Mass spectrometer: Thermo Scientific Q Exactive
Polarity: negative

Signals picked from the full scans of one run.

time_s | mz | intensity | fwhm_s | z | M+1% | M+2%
424 | 494.483 | 1.5e5 | 12 | - | - | -
424 | 890.509 | 1.5e5 | 6 | - | - | -
424 | 172.098 | 1.5e5 | 6 | - | - | -
424 | 703.500 | 1.4e5 | 7 | - | - | -
424 | 729.003 | 1.3e5 | 28 | - | - | -
424 | 463.488 | 1.2e5 | 13 | - | - | -
424 | 903.759 | 1.2e5 | 7 | 1 | 90 | -
424 | 733.331 | 1.2e5 | 2 | - | - | -
424 | 696.997 | 1.1e5 | 4 | - | - | -
424 | 465.485 | 1.1e5 | 2 | - | - | -
424 | 925.009 | 1.1e5 | 2 | - | - | -
424 | 383.983 | 1.1e5 | 5 | - | - | -
425 | 838.006 | 9.4e5 | 15 | 1 | 49 | -
425 | 695.332 | 7.8e5 | 13 | - | - | -
425 | 836.009 | 6.7e5 | 15 | - | - | -
425 | 513.995 | 6.3e5 | 32 | - | - | -
425 | 380.489 | 6.2e5 | 15 | - | - | -
425 | 519.986 | 5.1e5 | 15 | - | - | -
425 | 623.996 | 4.7e5 | 17 | - | - | -
425 | 410.652 | 3.9e5 | 13 | - | - | -
425 | 545.489 | 3.4e5 | 15 | - | - | -
425 | 766.004 | 3.2e5 | 11 | - | - | -
425 | 787.000 | 3.1e5 | 11 | - | - | -
425 | 766.669 | 2.7e5 | 11 | - | - | -
425 | 571.991 | 2.7e5 | 15 | - | - | -
425 | 622.665 | 2.1e5 | 7 | - | - | -
425 | 927.673 | 1.5e5 | 11 | - | - | -
425 | 489.990 | 1.2e5 | 22 | - | - | -
425 | 593.500 | 1.2e5 | 14 | - | - | -
425 | 928.340 | 1.2e5 | 9 | - | - | -
425 | 976.685 | 1.1e5 | 6 | - | - | -
425 | 276.479 | 6.9e5 | 20 | - | - | -
425 | 307.974 | 4.0e5 | 16 | - | - | -
425 | 550.662 | 3.3e5 | 13 | - | - | -
425 | 642.995 | 3.0e5 | 9 | - | - | -
425 | 386.480 | 2.9e5 | 15 | - | - | -
425 | 461.658 | 2.8e5 | 12 | - | - | -
425 | 587.329 | 2.6e5 | 7 | - | - | -
425 | 624.660 | 2.1e5 | 7 | - | - | -
425 | 442.659 | 1.6e5 | 5 | - | - | -
425 | 694.334 | 1.6e5 | 10 | - | - | -
425 | 946.508 | 1.3e5 | 3 | - | - | -
425 | 839.669 | 1.2e5 | 3 | - | - | -
425 | 942.513 | 1.1e5 | 7 | - | - | -
425 | 759.499 | 1.1e5 | 7 | - | - | -
425 | 446.653 | 6.2e5 | 13 | - | - | -
425 | 802.670 | 4.1e5 | 13 | - | - | -
425 | 659.331 | 3.6e5 | 13 | - | - | -
425 | 944.011 | 3.5e5 | 10 | - | - | -
425 | 801.339 | 3.5e5 | 15 | - | - | -
425 | 464.320 | 3.3e5 | 10 | - | - | -
425 | 781.008 | 2.6e5 | 8 | - | - | -
425 | 329.981 | 2.4e5 | 12 | - | - | -
425 | 834.676 | 2.2e5 | 12 | - | - | -
425 | 249.977 | 2.1e5 | 14 | - | - | -
425 | 917.509 | 2.0e5 | 11 | 2 | 102 | -
425 | 983.340 | 1.8e5 | 11 | - | - | -
425 | 842.000 | 1.8e5 | 10 | - | - | -
425 | 180.947 | 1.6e5 | 23 | - | - | -
425 | 948.004 | 1.6e5 | 11 | - | - | -
425 | 733.996 | 1.5e5 | 10 | - | - | -
425 | 748.335 | 1.4e5 | 17 | - | - | -
425 | 927.010 | 1.4e5 | 12 | - | - | -
425 | 732.998 | 1.4e5 | 3 | - | - | -
425 | 925.677 | 1.4e5 | 19 | - | - | -
425 | 981.009 | 1.1e5 | 3 | - | - | -
425 | 496.993 | 5.7e5 | 13 | - | - | -
425 | 606.994 | 2.4e5 | 3 | - | - | -
425 | 729.336 | 2.0e5 | 15 | - | - | -
425 | 158.082 | 1.7e5 | 7 | - | - | -
425 | 143.028 | 1.5e5 | 18 | - | - | -
425 | 233.950 | 1.5e5 | 14 | - | - | -
426 | 837.340 | 6.9e5 | 12 | - | - | -
426 | 275.481 | 6.7e5 | 25 | - | - | -
426 | 130.957 | 6.5e5 | 194 | - | - | -
426 | 516.658 | 6.4e5 | 12 | - | - | -
426 | 784.337 | 6.0e5 | 12 | - | - | -
426 | 551.328 | 5.4e5 | 12 | - | - | -
426 | 837.506 | 3.7e5 | 6 | - | - | -
426 | 493.485 | 3.2e5 | 14 | - | - | -
426 | 982.009 | 3.0e5 | 12 | - | - | -
426 | 768.666 | 2.1e5 | 10 | - | - | -
426 | 943.012 | 2.1e5 | 15 | - | - | -
426 | 764.671 | 2.1e5 | 10 | - | - | -
426 | 390.987 | 2.0e5 | 14 | - | - | -
426 | 820.338 | 2.0e5 | 13 | - | - | -
426 | 871.343 | 1.6e5 | 16 | - | - | -
426 | 943.344 | 1.5e5 | 12 | - | - | -
426 | 919.506 | 1.5e5 | 7 | - | - | -
426 | 931.759 | 1.4e5 | 6 | - | - | -
426 | 462.286 | 1.2e5 | 6 | - | - | -
426 | 783.671 | 5.6e5 | 10 | - | - | -
426 | 391.653 | 2.7e5 | 9 | - | - | -
426 | 781.674 | 2.7e5 | 4 | - | - | -
426 | 835.009 | 2.3e5 | 11 | - | - | -
426 | 498.263 | 2.1e5 | 8 | - | - | -
426 | 841.000 | 1.9e5 | 14 | - | - | -
426 | 873.340 | 1.9e5 | 7 | - | - | -
426 | 906.257 | 1.4e5 | 3 | - | - | -
426 | 393.650 | 1.4e5 | 9 | - | - | -
426 | 698.661 | 1.4e5 | 7 | - | - | -
426 | 415.977 | 1.1e5 | 14 | - | - | -
426 | 302.981 | 9.1e5 | 22 | - | - | -
426 | 110.917 | 7.6e5 | 42 | - | - | -
426 | 783.006 | 6.0e5 | 14 | - | - | -
426 | 462.324 | 3.8e5 | 13 | - | - | -
426 | 785.669 | 3.5e5 | 13 | - | - | -
426 | 692.003 | 3.0e5 | 7 | - | - | -
426 | 677.665 | 2.8e5 | 3 | - | - | -
426 | 411.317 | 2.8e5 | 14 | - | - | -
426 | 639.667 | 2.6e5 | 14 | - | - | -
426 | 589.325 | 2.5e5 | 12 | - | - | -
426 | 447.984 | 2.1e5 | 9 | - | - | -
426 | 819.006 | 2.1e5 | 8 | - | - | -
426 | 764.006 | 2.0e5 | 12 | - | - | -
426 | 621.000 | 1.8e5 | 13 | - | - | -
426 | 356.483 | 1.7e5 | 13 | - | - | -
426 | 675.668 | 1.6e5 | 23 | 3 | 81 | -
426 | 930.262 | 1.4e5 | 6 | - | - | -
426 | 728.670 | 1.3e5 | 11 | - | - | -
426 | 798.676 | 1.2e5 | 7 | - | - | -
426 | 892.506 | 1.2e5 | 4 | - | - | -
426 | 705.496 | 1.2e5 | 2 | - | - | -
427 | 516.991 | 7.7e5 | 15 | - | - | -
427 | 427.654 | 7.4e5 | 32 | - | - | -
427 | 785.003 | 6.1e5 | 13 | - | - | -
427 | 551.994 | 5.6e5 | 14 | - | - | -
427 | 458.995 | 4.7e5 | 19 | - | - | -
427 | 641.663 | 4.6e5 | 10 | - | - | -
427 | 676.999 | 3.4e5 | 12 | - | - | -
427 | 482.654 | 3.1e5 | 11 | - | - | -
427 | 443.324 | 2.9e5 | 10 | - | - | -
427 | 658.000 | 2.9e5 | 12 | - | - | -
427 | 604.331 | 2.2e5 | 9 | - | - | -
427 | 70.926 | 2.1e5 | 8 | - | - | -
427 | 732.664 | 1.4e5 | 7 | - | - | -
427 | 566.998 | 1.4e5 | 14 | - | - | -
427 | 483.985 | 1.4e5 | 10 | - | - | -
427 | 662.660 | 1.1e5 | 8 | - | - | -
427 | 436.986 | 1.1e5 | 7 | - | - | -
427 | 332.478 | 8.2e5 | 16 | - | - | -
427 | 500.987 | 5.3e5 | 14 | - | - | -
427 | 277.478 | 4.4e5 | 16 | - | - | -
427 | 412.981 | 3.7e5 | 15 | - | - | -
427 | 660.663 | 2.8e5 | 8 | - | - | -
427 | 196.973 | 2.3e5 | 15 | - | - | -
427 | 468.980 | 2.2e5 | 18 | - | - | -
427 | 549.996 | 2.0e5 | 12 | - | - | -
427 | 467.981 | 1.4e5 | 16 | - | - | -
427 | 495.662 | 1.3e5 | 7 | - | - | -
427 | 835.508 | 1.2e5 | 5 | - | - | -
427 | 490.989 | 1.2e5 | 7 | - | - | -
427 | 426.988 | 9.4e5 | 13 | - | - | -
427 | 352.989 | 7.4e5 | 15 | - | - | -
427 | 445.987 | 6.9e5 | 23 | - | - | -
427 | 492.486 | 6.1e5 | 15 | - | - | -
427 | 514.993 | 5.1e5 | 16 | 3 | 87 | -
427 | 406.990 | 4.3e5 | 15 | - | - | -
427 | 544.491 | 4.3e5 | 16 | - | - | -
427 | 439.483 | 4.2e5 | 14 | - | - | -
427 | 501.653 | 4.2e5 | 12 | - | - | -
427 | 568.995 | 4.0e5 | 15 | - | - | -
427 | 409.320 | 3.9e5 | 14 | - | - | -
427 | 642.330 | 3.7e5 | 12 | - | - | -
427 | 588.660 | 3.5e5 | 11 | - | - | -
427 | 625.993 | 3.1e5 | 11 | - | - | -
427 | 697.995 | 2.8e5 | 12 | - | - | -
427 | 606.328 | 2.8e5 | 13 | - | - | -
427 | 840.668 | 2.6e5 | 15 | - | - | -
427 | 392.318 | 2.5e5 | 10 | - | - | -
427 | 731.999 | 2.5e5 | 11 | - | - | -
427 | 874.005 | 2.1e5 | 12 | - | - | -
427 | 819.673 | 1.7e5 | 12 | - | - | -
427 | 357.481 | 1.7e5 | 15 | - | - | -
427 | 839.503 | 1.6e5 | 11 | - | - | -
427 | 932.258 | 1.6e5 | 4 | - | - | -
427 | 891.008 | 1.3e5 | 11 | - | - | -
428 | 800.673 | 3.9e5 | 11 | - | - | -
428 | 979.346 | 3.6e5 | 10 | 1 | 36 | 105
428 | 569.994 | 3.4e5 | 16 | - | - | -
428 | 659.997 | 3.4e5 | 10 | - | - | -
428 | 429.651 | 3.2e5 | 13 | - | - | -
428 | 786.334 | 2.8e5 | 13 | - | - | -
428 | 587.995 | 2.8e5 | 13 | - | - | -
428 | 728.004 | 1.8e5 | 14 | - | - | -
428 | 930.760 | 1.7e5 | 7 | - | - | -
428 | 555.322 | 1.5e5 | 9 | - | - | -
428 | 520.985 | 1.4e5 | 13 | - | - | -
428 | 677.997 | 1.3e5 | 12 | - | - | -
428 | 533.658 | 1.3e5 | 11 | - | - | -
428 | 512.997 | 1.2e5 | 9 | - | - | -
428 | 905.757 | 1.2e5 | 2 | - | - | -
428 | 730.501 | 1.1e5 | 4 | - | - | -
428 | 466.983 | 8.0e5 | 24 | - | - | -
428 | 438.484 | 7.2e5 | 14 | - | - | -
428 | 465.985 | 6.3e5 | 16 | - | - | -
428 | 444.656 | 6.2e5 | 14 | 1 | 15 | -
428 | 836.675 | 5.6e5 | 12 | - | - | -
428 | 552.659 | 5.3e5 | 16 | - | - | -
428 | 517.323 | 5.2e5 | 14 | - | - | -
428 | 481.323 | 4.8e5 | 10 | - | - | -
428 | 274.483 | 4.5e5 | 17 | - | - | -
428 | 433.492 | 3.0e5 | 14 | - | - | -
428 | 146.028 | 2.9e5 | 7 | - | - | -
428 | 800.007 | 2.8e5 | 13 | - | - | -
428 | 333.477 | 2.8e5 | 14 | - | - | -
428 | 176.952 | 2.3e5 | 15 | - | - | -
428 | 804.667 | 2.2e5 | 9 | - | - | -
428 | 942.679 | 1.9e5 | 5 | - | - | -
428 | 942.014 | 1.8e5 | 14 | - | - | -
428 | 944.677 | 1.6e5 | 16 | - | - | -
428 | 194.976 | 1.6e5 | 27 | - | - | -
428 | 644.326 | 1.5e5 | 6 | - | - | -
428 | 247.980 | 1.5e5 | 17 | - | - | -
428 | 585.998 | 1.5e5 | 12 | - | - | -
428 | 818.341 | 1.4e5 | 12 | - | - | -
428 | 279.475 | 1.4e5 | 5 | - | - | -
428 | 621.332 | 1.2e5 | 2 | - | - | -
428 | 638.335 | 1.1e5 | 3 | - | - | -
428 | 426.322 | 5.6e5 | 15 | - | - | -
428 | 480.657 | 5.3e5 | 12 | - | - | -
428 | 696.664 | 5.0e5 | 14 | - | - | -
428 | 326.487 | 4.7e5 | 15 | - | - | -
428 | 405.992 | 4.2e5 | 18 | - | - | -
428 | 658.666 | 3.8e5 | 12 | - | - | -
428 | 803.336 | 3.6e5 | 12 | - | - | -
428 | 553.991 | 3.3e5 | 13 | - | - | -
428 | 804.002 | 3.2e5 | 14 | - | - | -
428 | 678.995 | 2.5e5 | 5 | - | - | -
428 | 546.488 | 1.8e5 | 14 | - | - | -
428 | 589.992 | 1.8e5 | 14 | - | - | -
428 | 836.507 | 1.8e5 | 14 | - | - | -
428 | 607.659 | 1.7e5 | 13 | - | - | -
428 | 926.343 | 1.6e5 | 10 | - | - | -
428 | 625.327 | 1.6e5 | 13 | - | - | -
428 | 838.337 | 1.5e5 | 11 | - | - | -
428 | 532.994 | 1.4e5 | 3 | - | - | -
428 | 679.661 | 1.3e5 | 10 | - | - | -
428 | 696.330 | 1.3e5 | 14 | - | - | -
428 | 875.338 | 1.2e5 | 6 | - | - | -
428 | 535.656 | 1.1e5 | 9 | - | - | -
428 | 465.485 | 1.1e5 | 6 | - | - | -
429 | 463.655 | 4.6e5 | 11 | - | - | -
429 | 595.497 | 3.5e5 | 16 | - | - | -
429 | 640.333 | 3.4e5 | 12 | - | - | -
429 | 178.949 | 3.0e5 | 22 | - | - | -
429 | 278.476 | 2.5e5 | 7 | - | - | -
429 | 424.991 | 1.8e5 | 10 | - | - | -
429 | 731.001 | 1.8e5 | 3 | - | - | -
429 | 440.482 | 1.8e5 | 13 | - | - | -
429 | 379.490 | 1.4e5 | 12 | - | - | -
429 | 822.334 | 1.3e5 | 4 | - | - | -
429 | 182.005 | 1.3e5 | 4 | - | - | -
429 | 428.319 | 7.8e5 | 21 | - | - | -
429 | 146.967 | 6.9e5 | 29 | - | - | -
429 | 216.981 | 3.3e5 | 8 | - | - | -
429 | 514.661 | 2.9e5 | 14 | - | - | -
429 | 945.009 | 2.4e5 | 13 | 2 | 95 | -
429 | 678.330 | 2.3e5 | 9 | - | - | -
429 | 498.658 | 2.3e5 | 10 | - | - | -
429 | 430.316 | 2.1e5 | 12 | - | - | -
429 | 698.660 | 1.9e5 | 3 | - | - | -
429 | 943.511 | 1.6e5 | 9 | - | - | -
429 | 521.983 | 1.3e5 | 30 | - | - | -
429 | 500.322 | 9.1e5 | 14 | - | - | -
429 | 695.998 | 6.7e5 | 13 | - | - | -
429 | 693.335 | 6.3e5 | 14 | - | - | -
429 | 428.985 | 5.3e5 | 14 | - | - | -
429 | 300.984 | 5.1e5 | 15 | - | - | -
429 | 553.325 | 4.7e5 | 11 | - | - | -
429 | 481.988 | 4.3e5 | 13 | - | - | -
429 | 692.670 | 4.0e5 | 12 | 1 | 33 | -
429 | 640.998 | 3.9e5 | 10 | 1 | 21 | -
429 | 541.495 | 3.1e5 | 15 | - | - | -
429 | 604.996 | 2.7e5 | 13 | - | - | -
429 | 786.000 | 2.4e5 | 12 | - | - | -
429 | 129.940 | 2.0e5 | 16 | - | - | -
429 | 330.980 | 1.8e5 | 5 | - | - | -
429 | 231.953 | 1.8e5 | 24 | - | - | -
429 | 495.661 | 1.6e5 | 2 | - | - | -
429 | 661.994 | 1.5e5 | 18 | - | - | -
429 | 931.259 | 1.5e5 | 7 | - | - | -
429 | 890.009 | 1.5e5 | 3 | - | - | -
429 | 428.652 | 1.3e5 | 4 | - | - | -
429 | 552.326 | 1.2e5 | 2 | - | - | -
429 | 981.010 | 1.1e5 | 5 | - | - | -
429 | 694.667 | 8.2e5 | 14 | - | - | -
429 | 252.973 | 8.2e5 | 36 | - | - | -
429 | 543.492 | 5.3e5 | 16 | - | - | -
429 | 840.003 | 4.9e5 | 15 | - | - | -
429 | 479.991 | 4.4e5 | 13 | - | - | -
429 | 697.330 | 4.3e5 | 9 | - | - | -
429 | 413.980 | 4.3e5 | 15 | - | - | -
429 | 304.978 | 4.1e5 | 15 | - | - | -
429 | 782.340 | 3.9e5 | 9 | - | - | -
429 | 784.004 | 3.7e5 | 13 | - | - | -
429 | 464.301 | 3.7e5 | 12 | 1 | 32 | -
429 | 621.999 | 3.6e5 | 17 | - | - | -
429 | 767.335 | 3.3e5 | 3 | - | - | -
429 | 554.657 | 3.0e5 | 13 | - | - | -
429 | 657.334 | 2.8e5 | 8 | - | - | -
429 | 661.328 | 2.2e5 | 10 | - | - | -
429 | 623.330 | 2.2e5 | 11 | - | - | -
429 | 834.011 | 2.0e5 | 24 | - | - | -
429 | 143.970 | 1.7e5 | 13 | - | - | -
429 | 328.983 | 1.7e5 | 13 | - | - | -
429 | 787.665 | 1.5e5 | 11 | - | - | -
429 | 608.325 | 1.3e5 | 13 | - | - | -
429 | 904.757 | 1.2e5 | 2 | 2 | 102 | -
429 | 626.992 | 1.2e5 | 16 | - | - | -
429 | 448.649 | 1.2e5 | 3 | - | - | -
429 | 758.502 | 1.1e5 | 7 | - | - | -
430 | 385.481 | 7.4e5 | 17 | - | - | -
430 | 487.494 | 5.7e5 | 15 | - | - | -
430 | 518.988 | 4.3e5 | 14 | - | - | -
430 | 605.662 | 3.4e5 | 12 | - | - | -
430 | 459.994 | 3.4e5 | 14 | - | - | -
430 | 872.674 | 2.6e5 | 12 | - | - | -
430 | 841.334 | 2.1e5 | 11 | - | - | -
430 | 821.669 | 1.8e5 | 8 | - | - | -
430 | 141.973 | 1.7e5 | 16 | - | - | -
430 | 273.484 | 1.7e5 | 16 | - | - | -
430 | 639.001 | 1.7e5 | 12 | - | - | -
430 | 821.004 | 1.6e5 | 10 | - | - | -
430 | 254.970 | 1.6e5 | 15 | - | - | -
430 | 534.327 | 1.6e5 | 6 | - | - | -
430 | 600.490 | 1.6e5 | 16 | - | - | -
430 | 893.005 | 1.4e5 | 2 | - | - | -
430 | 407.323 | 1.1e5 | 4 | - | - | -
430 | 980.012 | 4.2e5 | 10 | - | - | -
430 | 980.678 | 4.0e5 | 13 | 1 | 37 | 70
430 | 835.343 | 3.2e5 | 12 | - | - | -
430 | 731.333 | 2.7e5 | 13 | - | - | -
430 | 486.495 | 2.2e5 | 16 | - | - | -
430 | 799.342 | 2.0e5 | 4 | - | - | -
430 | 891.506 | 1.5e5 | 7 | - | - | -
430 | 837.673 | 1.5e5 | 13 | - | - | -
430 | 427.986 | 1.1e5 | 3 | - | - | -
430 | 837.007 | 4.7e5 | 14 | - | - | -
430 | 730.003 | 3.3e5 | 11 | - | - | -
430 | 946.008 | 3.1e5 | 13 | - | - | -
430 | 572.990 | 2.6e5 | 3 | - | - | -
430 | 599.491 | 2.4e5 | 16 | - | - | -
430 | 170.024 | 1.8e5 | 12 | - | - | -
430 | 534.991 | 1.7e5 | 3 | - | - | -
430 | 128.999 | 1.5e5 | 23 | - | - | -
430 | 70.927 | 1.2e5 | 3 | - | - | -
430 | 749.000 | 1.1e5 | 4 | - | - | -
430 | 696.996 | 1.1e5 | 3 | - | - | -
430 | 784.668 | 1.1e5 | 2 | - | - | -
430 | 620.002 | 1.1e5 | 2 | - | - | -
431 | 166.018 | 1.5e5 | 8 | - | - | -
431 | 229.956 | 1.2e5 | 12 | - | - | -
431 | 128.035 | 2.5e5 | 25 | - | - | -
431 | 703.501 | 1.1e5 | 6 | - | - | -
432 | 931.757 | 1.2e5 | 4 | - | - | -
433 | 124.991 | 5.4e5 | 8 | - | - | -
433 | 704.500 | 1.2e5 | 3 | - | - | -
434 | 202.928 | 1.1e5 | 12 | - | - | -
434 | 99.009 | 1.6e5 | 12 | - | - | -
434 | 198.954 | 1.5e5 | 13 | - | - | -
436 | 198.934 | 1.4e5 | 20 | - | - | -
436 | 317.162 | 2.1e5 | 12 | 1 | 16 | -
436 | 200.931 | 1.9e5 | 18 | - | - | -
437 | 110.899 | 1.3e5 | 19 | - | - | -
437 | 142.998 | 7.4e5 | 3 | - | - | -
437 | 96.922 | 3.9e5 | 24 | - | - | -
437 | 108.902 | 2.0e5 | 12 | - | - | -
438 | 118.969 | 2.8e5 | 21 | - | - | -
438 | 128.892 | 2.5e5 | 11 | - | - | -
438 | 122.025 | 1.2e5 | 6 | - | - | -
438 | 208.934 | 2.9e5 | 7 | - | - | -
438 | 130.889 | 2.3e5 | 9 | - | - | -
439 | 210.931 | 1.3e5 | 9 | - | - | -
439 | 116.972 | 8.2e5 | 20 | - | - | -
439 | 162.842 | 2.4e5 | 4 | - | - | -
439 | 257.819 | 1.6e5 | 3 | - | - | -
439 | 159.905 | 1.6e5 | 5 | - | - | -
439 | 155.911 | 8.2e5 | 5 | 1 | 13 | 81
439 | 98.025 | 6.4e5 | 22 | - | - | -
439 | 164.839 | 2.0e5 | 4 | - | - | -
439 | 255.822 | 1.5e5 | 4 | - | - | -
439 | 80.965 | 1.1e5 | 20 | - | - | -
440 | 140.986 | 2.9e5 | 8 | - | - | -
440 | 276.977 | 1.3e5 | 3 | - | - | -
440 | 330.919 | 2.4e5 | 3 | 1 | 23 | 37
440 | 272.034 | 2.1e5 | 6 | - | - | -
440 | 261.055 | 2.0e5 | 6 | - | - | -
440 | 244.065 | 1.8e5 | 14 | - | - | -
440 | 189.034 | 1.6e5 | 6 | - | - | -
440 | 243.098 | 1.5e5 | 10 | - | - | -
440 | 220.971 | 1.3e5 | 8 | - | - | -
440 | 250.981 | 1.2e5 | 3 | - | - | -
440 | 256.039 | 3.7e5 | 6 | 1 | 13 | -
440 | 276.075 | 2.9e5 | 4 | - | - | -
440 | 158.846 | 2.1e5 | 13 | - | - | -
440 | 406.167 | 1.4e5 | 16 | - | - | -
440 | 164.035 | 1.2e5 | 8 | - | - | -
440 | 154.014 | 1.1e5 | 8 | - | - | -
440 | 329.990 | 1.1e5 | 4 | - | - | -
